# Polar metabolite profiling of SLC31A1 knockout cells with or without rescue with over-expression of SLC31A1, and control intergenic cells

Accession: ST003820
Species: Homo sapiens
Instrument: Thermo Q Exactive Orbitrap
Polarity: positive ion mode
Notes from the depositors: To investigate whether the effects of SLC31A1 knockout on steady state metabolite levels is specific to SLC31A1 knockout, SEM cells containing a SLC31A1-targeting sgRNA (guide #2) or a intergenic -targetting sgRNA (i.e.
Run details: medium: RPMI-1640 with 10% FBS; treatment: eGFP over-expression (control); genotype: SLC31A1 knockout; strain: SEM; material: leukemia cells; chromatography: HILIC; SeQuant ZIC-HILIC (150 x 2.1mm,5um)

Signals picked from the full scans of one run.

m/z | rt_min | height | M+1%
154.061 | 8.64 | 1.1e6 | -
118.050 | 8.64 | 8.9e5 | -
142.061 | 8.64 | 8.1e5 | -
230.114 | 8.64 | 7.5e5 | -
336.022 | 8.64 | 7.5e5 | -
149.023 | 8.64 | 6.4e5 | -
160.108 | 8.64 | 5.2e5 | -
125.107 | 8.64 | 4.9e5 | -
201.051 | 8.64 | 4.7e5 | -
127.087 | 8.64 | 4.4e5 | -
317.182 | 8.64 | 4.3e5 | -
112.051 | 8.64 | 4.0e5 | -
229.199 | 8.64 | 3.5e5 | -
168.113 | 8.64 | 3.1e5 | -
263.000 | 8.64 | 3.0e5 | -
100.039 | 8.64 | 2.9e5 | -
271.092 | 8.64 | 2.7e5 | -
72.044 | 8.64 | 2.6e5 | -
244.118 | 8.64 | 2.2e5 | -
400.245 | 8.64 | 1.8e5 | -
324.029 | 8.67 | 1.4e6 | -
236.076 | 8.67 | 1.2e6 | -
375.199 | 8.67 | 1.2e6 | -
191.066 | 8.67 | 6.5e5 | -
193.082 | 8.67 | 6.2e5 | -
236.014 | 8.67 | 6.0e5 | -
323.071 | 8.67 | 5.8e5 | -
246.061 | 8.67 | 4.9e5 | -
146.045 | 8.67 | 4.3e5 | -
212.085 | 8.67 | 3.6e5 | -
364.017 | 8.67 | 3.4e5 | -
166.071 | 8.67 | 3.2e5 | -
346.125 | 8.67 | 3.0e5 | -
278.087 | 8.67 | 2.8e5 | -
445.978 | 8.67 | 2.8e5 | -
140.034 | 8.67 | 2.7e5 | -
188.055 | 8.67 | 2.4e5 | -
337.161 | 8.67 | 2.3e5 | -
189.051 | 8.67 | 2.1e5 | -
154.050 | 8.67 | 2.0e5 | -
276.196 | 8.67 | 1.9e5 | -
124.051 | 8.67 | 1.8e5 | -
162.076 | 8.70 | 1.6e6 | -
238.092 | 8.70 | 1.5e6 | -
338.342 | 8.70 | 1.5e6 | -
156.029 | 8.70 | 7.2e5 | -
220.082 | 8.70 | 7.1e5 | -
263.087 | 8.70 | 5.5e5 | -
360.140 | 8.70 | 4.2e5 | -
218.066 | 8.70 | 4.1e5 | -
128.034 | 8.70 | 4.0e5 | -
126.055 | 8.70 | 3.4e5 | -
237.072 | 8.70 | 3.3e5 | -
168.033 | 8.70 | 3.2e5 | -
174.040 | 8.70 | 3.0e5 | -
168.011 | 8.70 | 2.8e5 | -
245.094 | 8.70 | 2.5e5 | -
194.010 | 8.70 | 2.3e5 | -
198.112 | 8.70 | 2.1e5 | -
124.040 | 8.70 | 2.1e5 | -
243.061 | 8.70 | 1.8e5 | -
448.050 | 8.72 | 2.4e6 | -
336.053 | 8.72 | 2.1e6 | -
177.043 | 8.72 | 1.5e6 | -
342.044 | 8.72 | 1.5e6 | -
179.040 | 8.72 | 1.5e6 | -
393.051 | 8.72 | 1.3e6 | -
719.059 | 8.72 | 1.3e6 | -
442.059 | 8.72 | 1.3e6 | -
287.044 | 8.72 | 1.2e6 | -
283.050 | 8.72 | 1.1e6 | -
450.048 | 8.72 | 1.0e6 | -
337.031 | 8.72 | 1.0e6 | -
503.051 | 8.72 | 1.0e6 | -
159.040 | 8.72 | 9.6e5 | -
395.048 | 8.72 | 7.6e5 | -
213.087 | 8.72 | 7.4e5 | -
302.071 | 8.72 | 7.0e5 | -
389.057 | 8.72 | 6.7e5 | -
227.066 | 8.72 | 6.1e5 | -
707.076 | 8.72 | 6.1e5 | -
164.055 | 8.72 | 5.6e5 | -
721.056 | 8.72 | 5.2e5 | -
181.038 | 8.72 | 5.2e5 | -
605.063 | 8.72 | 4.2e5 | -
505.049 | 8.72 | 4.0e5 | -
344.041 | 8.72 | 3.9e5 | -
176.055 | 8.72 | 3.7e5 | -
248.077 | 8.72 | 3.6e5 | -
660.064 | 8.72 | 3.4e5 | -
609.057 | 8.72 | 3.2e5 | -
140.126 | 8.72 | 3.1e5 | -
89.071 | 8.72 | 3.0e5 | -
158.045 | 8.72 | 2.5e5 | -
79.229 | 8.72 | 1.9e5 | -
497.060 | 8.75 | 2.3e6 | -
501.054 | 8.75 | 2.1e6 | -
285.047 | 8.75 | 1.7e6 | -
390.060 | 8.75 | 1.5e6 | -
391.053 | 8.75 | 1.4e6 | -
